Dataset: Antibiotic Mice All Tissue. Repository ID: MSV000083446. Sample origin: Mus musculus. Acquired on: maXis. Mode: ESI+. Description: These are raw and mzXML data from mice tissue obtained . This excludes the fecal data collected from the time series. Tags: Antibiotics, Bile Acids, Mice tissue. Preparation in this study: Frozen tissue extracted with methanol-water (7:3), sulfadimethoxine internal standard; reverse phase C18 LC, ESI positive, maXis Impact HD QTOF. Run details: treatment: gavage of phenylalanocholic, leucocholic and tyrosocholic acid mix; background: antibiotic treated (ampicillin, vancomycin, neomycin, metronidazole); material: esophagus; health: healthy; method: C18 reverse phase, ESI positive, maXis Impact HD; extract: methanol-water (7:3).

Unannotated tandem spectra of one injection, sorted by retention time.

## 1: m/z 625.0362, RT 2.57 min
Peak m/z:
623.031 622.029 558.015 540.004 477.991 393.970
Intensity:
27.7 100.0 5.8 15.1 7.2 4.8

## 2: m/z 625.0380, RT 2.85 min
Peak m/z:
623.034 622.029 540.006 477.988
Intensity:
24.4 100.0 15.2 6.2

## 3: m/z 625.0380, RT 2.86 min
Peak m/z:
623.032 622.029 558.020 540.005 477.990
Intensity:
28.3 100.0 5.3 17.2 5.0

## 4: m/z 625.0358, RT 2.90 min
Peak m/z:
623.032 622.029 558.017 540.006 477.987
Intensity:
25.4 100.0 5.0 14.9 6.4

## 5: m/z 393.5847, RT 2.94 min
Peak m/z:
379.045 371.710 359.128 341.122 325.087 324.116 300.976 298.131 264.906 259.100 254.091 250.935 243.140 243.086 241.006 236.118 232.077 209.072 169.098 165.104 157.106 151.026 137.054 136.063 129.102 119.055 102.055 99.044
Intensity:
5.5 6.2 18.9 16.9 6.4 7.5 7.0 5.4 6.6 5.9 6.8 6.8 6.9 16.8 6.5 6.1 8.2 6.8 6.1 5.6 6.6 6.2 5.8 100.0 5.6 6.2 6.0 6.0

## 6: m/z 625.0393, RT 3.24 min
Peak m/z:
623.033 622.031 558.019 541.009 540.007 477.992 393.975
Intensity:
29.6 100.0 4.3 4.9 15.3 7.3 4.5

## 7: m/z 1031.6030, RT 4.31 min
Peak m/z:
499.287 498.285 482.284 481.278 480.276 463.267 462.270
Intensity:
7.5 15.8 6.1 26.3 100.0 9.7 14.6

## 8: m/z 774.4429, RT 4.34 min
Peak m/z:
610.266 517.307 517.234 516.298 499.295 499.266 498.290 498.218 482.272 481.282 481.235 480.270 480.182 464.276 463.272 462.260 447.290 337.238 238.796 130.094 126.019
Intensity:
4.3 4.2 4.1 8.9 9.3 6.7 32.7 4.2 9.8 31.9 6.0 100.0 9.9 6.8 8.7 18.4 5.0 7.4 5.1 4.4 13.6

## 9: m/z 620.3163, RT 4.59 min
Peak m/z:
559.022 558.018 541.003 540.007 477.991 475.994 457.982 455.983 415.977 413.974 395.975 393.970 391.982 353.960 351.959 333.947 331.954 291.937 290.932 289.947 274.935
Intensity:
4.3 33.4 8.9 100.0 34.9 20.5 4.7 15.5 14.1 11.4 4.8 16.2 4.7 6.8 8.2 4.3 11.4 5.7 5.5 4.8 5.2

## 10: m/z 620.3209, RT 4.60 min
Peak m/z:
558.014 541.010 540.006 477.989 475.994 457.982 455.986 415.974 413.975 393.969 353.953 351.959 333.950 331.953 309.958 291.938 290.927 289.944
Intensity:
31.8 10.7 100.0 32.1 18.7 5.0 13.9 12.2 11.9 18.2 5.5 4.5 4.7 8.5 4.2 6.0 4.3 4.2

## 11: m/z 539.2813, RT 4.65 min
Peak m/z:
521.275 520.265 516.176 503.261 502.271 485.978 484.253 462.286 415.278 414.262 414.242 413.269 395.253 378.269 377.244 359.243 337.249 270.107 264.917 230.031 212.156 201.159 157.065 149.139 148.004 130.945 126.022
Intensity:
5.4 7.2 5.3 6.6 18.8 7.4 26.6 5.3 6.4 9.3 7.6 26.5 19.7 5.1 5.4 10.7 11.0 6.0 5.5 5.2 5.1 5.6 5.8 5.8 100.0 5.5 5.7

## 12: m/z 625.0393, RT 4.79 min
Peak m/z:
623.033 622.031 540.007 477.989
Intensity:
25.7 100.0 13.1 5.0

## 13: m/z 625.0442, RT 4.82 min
Peak m/z:
623.031 622.030 558.022 540.006 477.990 393.972
Intensity:
23.1 100.0 4.6 13.0 5.0 4.9

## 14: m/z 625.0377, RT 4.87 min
Peak m/z:
623.032 622.030 540.005 477.991
Intensity:
27.2 100.0 14.1 6.2

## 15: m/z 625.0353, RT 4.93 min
Peak m/z:
623.032 622.029 540.005 477.991
Intensity:
24.8 100.0 12.6 4.9

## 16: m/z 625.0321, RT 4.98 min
Peak m/z:
623.031 622.027 558.018 540.006 477.988 455.986
Intensity:
28.4 100.0 4.6 15.7 4.9 4.2

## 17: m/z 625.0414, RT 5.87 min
Peak m/z:
623.031 622.027 558.016 540.008 477.986 393.970
Intensity:
26.8 100.0 4.3 15.5 7.3 4.5

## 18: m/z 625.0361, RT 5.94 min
Peak m/z:
623.035 622.032 558.024 540.008 477.992 475.998
Intensity:
30.2 100.0 4.8 16.2 6.6 5.8

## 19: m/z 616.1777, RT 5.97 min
Peak m/z:
616.179 614.163 558.168 557.167 555.163 544.126 531.210 494.023 441.837 243.064 184.069
Intensity:
100.0 8.4 27.8 26.4 6.4 6.6 4.2 4.6 4.2 4.9 4.7

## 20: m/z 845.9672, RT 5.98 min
Peak m/z:
433.238 432.239 416.214 415.213 281.135 119.086
Intensity:
7.1 21.4 35.8 100.0 10.1 8.8

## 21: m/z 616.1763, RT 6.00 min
Peak m/z:
616.176 614.191 601.171 559.177 558.170 557.161 499.153 498.167 135.078 91.053
Intensity:
100.0 7.2 2.0 4.5 20.0 42.6 1.9 2.3 2.2 1.8

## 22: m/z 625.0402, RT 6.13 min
Peak m/z:
623.031 622.029 558.016 540.009 477.992
Intensity:
26.4 100.0 5.6 12.6 7.1

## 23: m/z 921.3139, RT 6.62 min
Peak m/z:
301.289 300.290 283.280 282.278 252.268 211.206 159.094
Intensity:
11.2 26.4 17.0 100.0 5.6 6.2 4.9

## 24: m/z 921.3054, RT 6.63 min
Peak m/z:
301.288 300.291 283.282 282.278 211.199 159.088
Intensity:
5.1 19.2 27.8 100.0 4.1 5.4

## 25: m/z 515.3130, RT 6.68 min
Peak m/z:
515.313 478.326 478.260 459.247 449.195 313.270 240.098 146.982 104.106
Intensity:
4.7 11.9 4.4 83.9 4.4 12.2 4.3 8.0 100.0

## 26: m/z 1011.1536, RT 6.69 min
Peak m/z:
520.318 519.328 518.324 510.355 510.311 497.353 496.340 204.086 184.066 104.107
Intensity:
4.8 27.5 100.0 5.6 6.0 8.5 29.8 5.6 9.1 54.8

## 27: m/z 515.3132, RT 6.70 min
Peak m/z:
479.324 478.330 460.254 459.245 313.275 268.222 146.976 104.106 86.094
Intensity:
5.9 11.9 8.0 89.2 13.7 10.1 5.4 100.0 5.7

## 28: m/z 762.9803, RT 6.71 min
Peak m/z:
760.579 759.572 518.309 326.982 261.087 249.082 185.079 184.073 171.077 140.076 113.069 104.110 87.098
Intensity:
10.3 8.0 4.7 4.6 4.6 4.3 12.7 100.0 4.5 4.7 6.5 18.1 6.3

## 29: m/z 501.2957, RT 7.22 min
Peak m/z:
477.228 462.267 461.266 443.256 381.309 341.310 154.994 144.084 133.066
Intensity:
5.8 10.2 100.0 12.1 8.7 10.3 5.4 6.7 6.0

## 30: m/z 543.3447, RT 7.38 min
Peak m/z:
506.361 506.286 488.275 487.277 477.238 443.249 342.311 341.306 240.093 146.982 104.107 86.098
Intensity:
17.9 5.3 5.2 99.3 4.1 4.2 6.8 11.1 5.3 8.7 100.0 7.1
